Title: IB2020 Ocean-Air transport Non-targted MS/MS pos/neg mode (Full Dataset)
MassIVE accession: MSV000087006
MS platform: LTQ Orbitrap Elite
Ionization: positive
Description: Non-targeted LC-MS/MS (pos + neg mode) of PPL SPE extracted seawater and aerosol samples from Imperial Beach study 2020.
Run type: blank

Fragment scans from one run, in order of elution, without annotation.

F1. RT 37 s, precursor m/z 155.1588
picco 155.1585: 100
picco 121.0975: 75
picco 92.0599: 28
picco 91.0537: 16

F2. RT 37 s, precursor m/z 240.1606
picco 240.1577: 100
picco 195.1225: 63
picco 89.0592: 42
picco 133.0850: 26
picco 119.9521: 14
picco 128.1317: 13
picco 114.9663: 13
picco 50.0670: 12
picco 55.9794: 12
picco 88.8899: 11
picco 53.9601: 10

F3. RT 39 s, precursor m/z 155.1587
picco 155.1586: 100
picco 121.0976: 70
picco 92.0600: 26
picco 91.0537: 16
picco 131.9738: 5
picco 113.9632: 4

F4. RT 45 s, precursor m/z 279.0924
picco 279.0926: 100
picco 219.0579: 4
picco 234.1370: 3
picco 124.0877: 2
picco 261.1491: 2
picco 204.0449: 2
picco 93.9391: 1
picco 86.9729: 1
picco 73.8891: 1
picco 64.0213: 1

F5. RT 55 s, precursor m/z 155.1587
picco 155.1583: 100
picco 121.0974: 72
picco 92.0599: 26
picco 131.9738: 22
picco 116.9655: 21
picco 91.0536: 16
picco 113.9630: 13
picco 130.9811: 10
picco 109.0642: 10
picco 131.9817: 10
picco 137.0590: 8
picco 144.9966: 7
picco 131.9528: 5
picco 144.9605: 4
picco 95.0486: 4
picco 137.0948: 3
picco 127.0746: 3
picco 109.1007: 3
picco 149.9612: 2

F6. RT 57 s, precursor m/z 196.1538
picco 190.9840: 100
picco 172.9912: 62
picco 130.9817: 40
picco 171.0130: 35
picco 192.9630: 21
picco 153.9964: 20
picco 144.9959: 20
picco 114.0907: 13
picco 136.0824: 9
picco 159.9834: 8
picco 121.8943: 8
picco 67.9527: 8
picco 127.1612: 8
picco 138.1264: 8
picco 83.9794: 7
picco 55.9008: 6

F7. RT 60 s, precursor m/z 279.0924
picco 279.0925: 100
picco 234.1341: 4
picco 219.0545: 3
picco 204.0420: 3
picco 201.1893: 1
picco 60.9796: 1
picco 186.8779: 1
picco 229.8805: 1
picco 106.9642: 1
picco 163.1113: 1
picco 108.0451: 1
picco 50.9293: 1
picco 85.9416: 1
picco 67.9737: 1
picco 50.9271: 1

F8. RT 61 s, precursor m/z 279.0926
picco 279.0927: 100
picco 204.0436: 2
picco 80.9478: 2
picco 261.1480: 2
picco 102.9359: 1
picco 90.9639: 1
picco 80.8944: 1
picco 189.1668: 1
picco 219.0574: 1
picco 135.9005: 1
picco 73.0505: 1
picco 261.1838: 1
picco 239.9374: 1
picco 205.0841: 1
picco 137.0093: 1
picco 90.9203: 1
picco 66.0138: 1
picco 121.0737: 1

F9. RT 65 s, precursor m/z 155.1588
picco 155.1583: 100
picco 121.0974: 73
picco 131.9740: 26
picco 92.0598: 25
picco 91.0536: 17
picco 113.9629: 16
picco 109.0641: 9
picco 131.9816: 7
picco 137.0591: 5
picco 130.9807: 4
picco 127.0749: 3
picco 113.0591: 3
picco 95.0487: 3
picco 149.9602: 3
picco 137.0963: 3
picco 109.1012: 2
picco 90.9476: 2

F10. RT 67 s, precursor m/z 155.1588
picco 155.1585: 100
picco 121.0975: 77
picco 92.0599: 26
picco 131.9736: 24
picco 91.0536: 19
picco 113.9630: 14
picco 109.0643: 9
picco 137.0590: 7
picco 131.9815: 4
picco 130.9814: 4
picco 95.0484: 4
picco 90.9470: 3
picco 113.0593: 3
picco 137.0956: 3
picco 127.0746: 3
picco 108.9575: 3
picco 149.9607: 3

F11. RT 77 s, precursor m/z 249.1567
picco 249.1565: 100
picco 231.1382: 8
picco 231.1748: 4
picco 189.0907: 4
picco 203.1066: 4
picco 231.1018: 4
picco 189.1265: 3
picco 151.0755: 3
picco 203.1431: 3
picco 161.0958: 2
picco 152.0272: 2
picco 187.0669: 2
picco 132.0888: 2
picco 119.8849: 1
picco 107.0853: 1
picco 152.9771: 1
picco 87.0869: 1
picco 182.8417: 1
picco 57.9442: 1

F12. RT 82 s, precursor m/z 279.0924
picco 279.0926: 100
picco 204.0414: 2
picco 219.1009: 2
picco 233.1525: 2
picco 194.1187: 1
picco 174.0065: 1
picco 86.9000: 1
picco 104.9486: 1
picco 200.8317: 1
picco 189.1953: 1
picco 74.0768: 1
picco 73.8939: 1
picco 78.9711: 1

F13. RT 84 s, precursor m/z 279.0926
picco 279.0927: 100
picco 219.0555: 2
picco 204.0428: 2
picco 261.1834: 2
picco 138.0602: 1
picco 136.9530: 1
picco 234.1341: 1
picco 193.1603: 1
picco 185.9320: 1
picco 223.0733: 1
picco 151.1458: 1
picco 145.1201: 1
picco 147.9936: 1
picco 184.9959: 1
picco 104.9348: 1
picco 90.0004: 1
picco 186.9678: 1
picco 112.9239: 1
picco 60.9417: 1

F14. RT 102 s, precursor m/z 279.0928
picco 279.0928: 100
picco 219.0563: 3
picco 204.0423: 2
picco 80.9471: 2
picco 156.0109: 2
picco 261.1484: 1
picco 220.9827: 1
picco 261.1107: 1
picco 78.1035: 1
picco 264.7495: 1
picco 179.1495: 1
picco 89.1204: 1
picco 95.0853: 1
picco 115.0837: 1
picco 120.9040: 1
picco 61.8943: 1
picco 70.8899: 1
picco 102.0045: 1
picco 54.9285: 1
picco 58.9983: 1

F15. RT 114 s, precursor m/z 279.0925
picco 279.0926: 100
picco 204.0433: 3
picco 219.0572: 3
picco 149.9909: 1
picco 126.1570: 1
picco 105.9528: 1
picco 261.1836: 1
picco 205.2026: 1
picco 79.0535: 1
picco 117.1521: 1
picco 203.0477: 1
picco 162.1813: 1
picco 77.0654: 1

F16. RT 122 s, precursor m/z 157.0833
picco 157.0830: 100
picco 144.9656: 3
picco 133.9740: 3
picco 139.0748: 2
picco 151.9598: 2
picco 126.9547: 2
picco 97.0278: 2
picco 133.9497: 2
picco 115.9632: 2
picco 142.0771: 2
picco 97.0643: 1
picco 129.0693: 1
picco 123.9649: 1
picco 87.9491: 1
picco 139.0382: 1
picco 111.0801: 1
picco 106.1400: 1
picco 102.0363: 1
picco 52.9525: 1
picco 83.0022: 1

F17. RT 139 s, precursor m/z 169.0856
picco 169.0846: 100
picco 151.0747: 22
picco 123.0796: 15
picco 127.0747: 14
picco 109.0640: 11
picco 141.0541: 11
picco 141.0906: 7
picco 111.0430: 6
picco 109.0271: 4
picco 95.0844: 4
picco 81.0696: 3
picco 99.0430: 2
picco 112.0904: 2
picco 111.0794: 2
picco 128.9246: 2
picco 105.0691: 2
picco 127.1259: 2
picco 104.9063: 1

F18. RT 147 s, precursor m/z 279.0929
picco 279.0928: 100
picco 204.0429: 4
picco 219.0565: 4
picco 156.0111: 2
picco 80.9476: 1
picco 180.9158: 1
picco 234.1341: 1
picco 88.9270: 1
picco 117.8634: 1
picco 81.0704: 1
picco 211.9351: 1
picco 209.0777: 1
picco 87.9466: 1
picco 211.9528: 1

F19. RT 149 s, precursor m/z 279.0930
picco 279.0926: 100
picco 204.0426: 4
picco 219.0553: 3
picco 261.1466: 2
picco 127.0730: 1
picco 156.0102: 1
picco 219.1361: 1
picco 142.1818: 1
picco 127.1229: 1
picco 103.9954: 1
picco 95.9437: 1
picco 59.0267: 1

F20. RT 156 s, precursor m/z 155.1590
picco 155.1586: 100
picco 121.0976: 70
picco 92.0600: 25
picco 91.0538: 15
picco 131.9738: 3
picco 113.9633: 2

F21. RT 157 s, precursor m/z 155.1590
picco 155.1586: 100
picco 121.0976: 72
picco 92.0600: 25
picco 91.0538: 15
picco 131.9738: 3

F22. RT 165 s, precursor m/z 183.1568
picco 165.1460: 100
picco 183.1572: 7
picco 105.0329: 4
picco 165.0907: 3

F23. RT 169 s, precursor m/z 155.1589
picco 155.1585: 100
picco 121.0975: 73
picco 131.9736: 31
picco 92.0599: 27
picco 91.0537: 19
picco 113.9631: 17
picco 109.0640: 4
picco 137.0595: 4
picco 90.9472: 3
picco 108.9580: 3
picco 127.0745: 3

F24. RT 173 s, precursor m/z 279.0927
picco 279.0927: 100
picco 204.0429: 5
picco 156.0101: 2
picco 261.1824: 2
picco 219.0550: 2
picco 261.1471: 2
picco 86.0576: 1
picco 219.1354: 1
picco 122.0459: 1
picco 219.0979: 1
picco 124.0856: 1
picco 77.0977: 1
picco 165.0361: 1

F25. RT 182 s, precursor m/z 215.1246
picco 215.1247: 100
picco 194.9474: 2
picco 173.0947: 1
picco 176.9374: 1
picco 187.1106: 1
picco 120.9803: 1
picco 159.0793: 1
picco 93.9953: 1
picco 129.0049: 1
picco 91.0961: 1
picco 72.1009: 1
picco 101.1265: 1
picco 53.9472: 1

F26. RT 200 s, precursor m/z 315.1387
picco 193.1019: 100
picco 315.1385: 63
picco 171.1202: 31
picco 127.1306: 8
picco 149.1127: 4

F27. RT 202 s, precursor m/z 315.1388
picco 193.1020: 100
picco 315.1385: 67
picco 171.1202: 29
picco 127.1307: 8
picco 149.1127: 4

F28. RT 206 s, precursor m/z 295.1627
picco 295.1623: 100
picco 172.1238: 24
picco 173.1257: 24
picco 171.1202: 22
picco 277.1521: 4
picco 105.0330: 1
picco 106.0362: 1
picco 153.1085: 1

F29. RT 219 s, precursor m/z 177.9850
picco 119.0850: 100
picco 91.0538: 99
picco 119.0484: 90
picco 160.0751: 64
picco 154.9684: 62
picco 134.9741: 40
picco 129.0560: 39
picco 130.9054: 38
picco 119.8856: 38
picco 95.9001: 37
picco 163.9376: 34

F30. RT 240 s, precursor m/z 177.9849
picco 119.0843: 100
picco 91.0536: 67
picco 119.0479: 62
picco 160.0741: 61
picco 152.0199: 38
picco 111.0645: 29
picco 60.9610: 28
picco 149.9937: 28
picco 73.9411: 26
picco 50.0312: 25

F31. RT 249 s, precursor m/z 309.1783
picco 309.1775: 100
picco 187.1411: 32
picco 186.1390: 31
picco 185.1355: 26
picco 277.1507: 2

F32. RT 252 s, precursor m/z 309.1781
picco 309.1777: 100
picco 187.1413: 33
picco 186.1392: 30
picco 185.1357: 26
picco 277.1508: 1

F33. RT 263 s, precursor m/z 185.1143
picco 185.1144: 100
picco 153.1089: 2
picco 167.1057: 1
picco 157.0637: 1
picco 128.0698: 1
picco 125.0587: 1
picco 129.0689: 1
picco 167.0701: 1
picco 115.9414: 1
picco 143.8357: 1
picco 104.1295: 1

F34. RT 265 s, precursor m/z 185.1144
picco 185.1141: 100
picco 125.0588: 3
picco 167.0693: 3
picco 167.1057: 2
picco 143.0852: 2
picco 157.1007: 2
picco 114.0825: 2
picco 124.0396: 2
picco 117.1444: 2
picco 98.9607: 2
picco 121.1009: 2
picco 153.1085: 1
picco 61.8992: 1
picco 59.0372: 1
picco 65.0903: 1

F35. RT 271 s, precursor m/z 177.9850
picco 119.0853: 100
picco 91.0542: 71
picco 119.0493: 67
picco 154.9688: 59
picco 111.1301: 39
picco 106.0954: 35
picco 138.0667: 34

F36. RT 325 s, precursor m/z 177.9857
picco 119.0486: 100
picco 119.0850: 78
picco 91.0538: 71
picco 160.0749: 65
picco 80.1066: 42
picco 111.9817: 37
picco 150.0267: 36
picco 98.8634: 32
picco 121.1456: 31

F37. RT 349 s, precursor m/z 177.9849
picco 91.0540: 100
picco 119.0485: 100
picco 119.0850: 85
picco 160.0743: 66
picco 102.0818: 65
picco 109.9340: 45
picco 154.9677: 43
picco 139.9240: 41
picco 84.0031: 40
picco 141.8716: 39
picco 98.9735: 36
picco 56.9136: 36

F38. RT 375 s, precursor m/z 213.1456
picco 213.1450: 100
picco 195.1002: 3
picco 177.0902: 3
picco 140.9456: 3
picco 185.0955: 2
picco 105.8817: 2
picco 149.0945: 2
picco 189.0506: 2
picco 101.9738: 2
picco 94.0643: 2

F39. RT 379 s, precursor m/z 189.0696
picco 189.0701: 100
picco 165.9815: 4
picco 147.0808: 2
picco 161.0602: 2
picco 161.0958: 1
picco 137.9866: 1
picco 119.0854: 1
picco 128.0716: 1
picco 56.9702: 1
picco 162.9355: 1
picco 114.0208: 1

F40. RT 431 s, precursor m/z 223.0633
picco 223.0628: 100
picco 207.0311: 7
picco 209.0114: 2
picco 205.1217: 2
picco 205.0485: 2
picco 210.9900: 1
picco 192.9814: 1
picco 106.9730: 1
